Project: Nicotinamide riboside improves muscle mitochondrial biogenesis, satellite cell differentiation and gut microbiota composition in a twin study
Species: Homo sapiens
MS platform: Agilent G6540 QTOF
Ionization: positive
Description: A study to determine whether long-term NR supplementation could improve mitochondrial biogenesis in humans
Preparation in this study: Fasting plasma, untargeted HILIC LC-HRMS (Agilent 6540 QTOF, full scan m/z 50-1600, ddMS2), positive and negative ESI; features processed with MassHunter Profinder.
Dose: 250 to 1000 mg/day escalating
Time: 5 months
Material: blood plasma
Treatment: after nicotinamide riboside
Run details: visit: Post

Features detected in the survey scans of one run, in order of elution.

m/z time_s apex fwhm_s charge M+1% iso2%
239.083 512 4.6e2 10 - - -
139.123 513 1.2e3 15 - - -
312.362 513 5.5e2 4 - - -
422.326 513 4.2e2 5 - - -
468.391 513 8.6e2 9 - - -
584.473 514 4.7e2 21 - - -
112.039 515 5.1e2 9 - - -
153.138 515 4.1e2 4 - - -
527.433 516 4.7e2 22 - - -
229.198 516 6.0e2 3 - - -
227.175 516 5.2e2 10 - - -
325.202 516 5.2e2 6 - - -
266.222 518 4.9e2 2 - - -
340.352 518 4.7e2 15 - - -
114.065 518 4.4e2 7 - - -
316.321 518 4.0e2 5 - - -
393.290 519 4.1e2 16 - - -
208.133 519 6.4e2 10 - - -
279.160 519 4.7e2 7 - - -
227.155 519 4.7e2 4 - - -
166.123 520 4.1e2 19 - - -
212.142 521 5.7e2 13 - - -
600.468 521 3.9e2 5 - - -
395.358 521 3.8e2 10 - - -
177.957 521 6.8e2 20 - - -
237.234 521 5.8e2 19 - - -
358.367 521 4.8e2 12 - - -
308.294 522 8.1e2 9 - - -
496.420 522 7.6e2 26 - - -
103.050 522 4.8e2 16 - - -
181.131 522 4.0e2 21 - - -
244.192 523 7.3e2 14 - - -
437.343 523 5.4e2 5 - - -
437.347 524 7.7e2 32 - - -
393.287 524 4.3e2 19 - - -
364.341 524 4.2e2 10 - - -
311.311 525 5.2e2 10 - - -
239.083 525 4.7e2 15 - - -
279.157 526 7.1e2 5 - - -
143.118 526 6.1e2 13 - - -
385.352 526 3.8e2 6 - - -
152.947 527 5.1e2 6 - - -
114.055 527 3.9e2 4 - - -
565.566 528 4.6e2 11 - - -
439.384 528 4.2e2 16 - - -
123.085 529 5.8e2 9 - - -
227.158 529 4.0e2 5 - - -
675.676 530 5.5e2 14 - - -
377.328 530 4.1e2 18 - - -
139.050 530 3.9e2 9 - - -
222.112 530 8.1e2 7 - - -
90.934 530 4.1e2 7 - - -
211.002 531 4.2e2 29 - - -
123.055 532 6.6e2 13 - - -
255.944 532 5.4e2 12 - - -
145.076 532 4.5e2 9 - - -
709.514 532 4.0e2 13 - - -
336.324 532 8.6e2 4 - - -
424.363 532 8.4e2 17 - - -
222.115 532 8.3e2 5 - - -
284.295 532 7.4e2 12 - - -
111.055 533 6.7e2 6 - - -
239.149 533 6.3e2 20 - - -
242.220 533 4.3e2 6 - - -
211.089 533 4.3e2 12 - - -
322.286 533 4.2e2 26 - - -
227.175 533 7.0e2 26 - - -
222.111 534 8.5e2 6 - - -
193.143 534 7.5e2 6 - - -
230.889 534 4.0e2 6 - - -
428.337 535 6.7e2 10 - - -
237.233 535 4.5e2 16 - - -
658.508 535 4.3e2 36 - - -
210.161 535 6.0e2 6 - - -
203.064 535 6.0e2 12 - - -
325.202 535 5.7e2 10 - - -
168.123 536 8.0e2 13 - - -
614.484 537 6.2e2 7 - - -
243.288 537 5.2e2 15 - - -
152.947 537 4.8e2 9 - - -
308.294 537 4.0e2 18 - - -
199.130 538 4.5e2 3 - - -
538.538 539 3.9e2 21 - - -
212.144 540 7.1e2 15 - - -
419.315 540 4.2e2 14 - - -
556.446 540 4.2e2 5 - - -
132.102 540 1.4e3 10 - - -
600.472 541 3.9e2 7 - - -
288.290 542 1.2e3 18 1 19 -
384.347 542 9.5e2 31 - - -
437.343 542 8.5e2 10 - - -
380.337 542 5.6e2 18 - - -
195.186 542 5.2e2 9 - - -
483.407 542 4.7e2 28 - - -
111.055 542 4.0e2 20 - - -
225.132 543 6.5e2 4 - - -
372.350 543 3.9e2 5 - - -
182.986 543 1.3e3 12 - - -
226.157 543 6.4e2 13 - - -
316.319 543 4.3e2 10 - - -
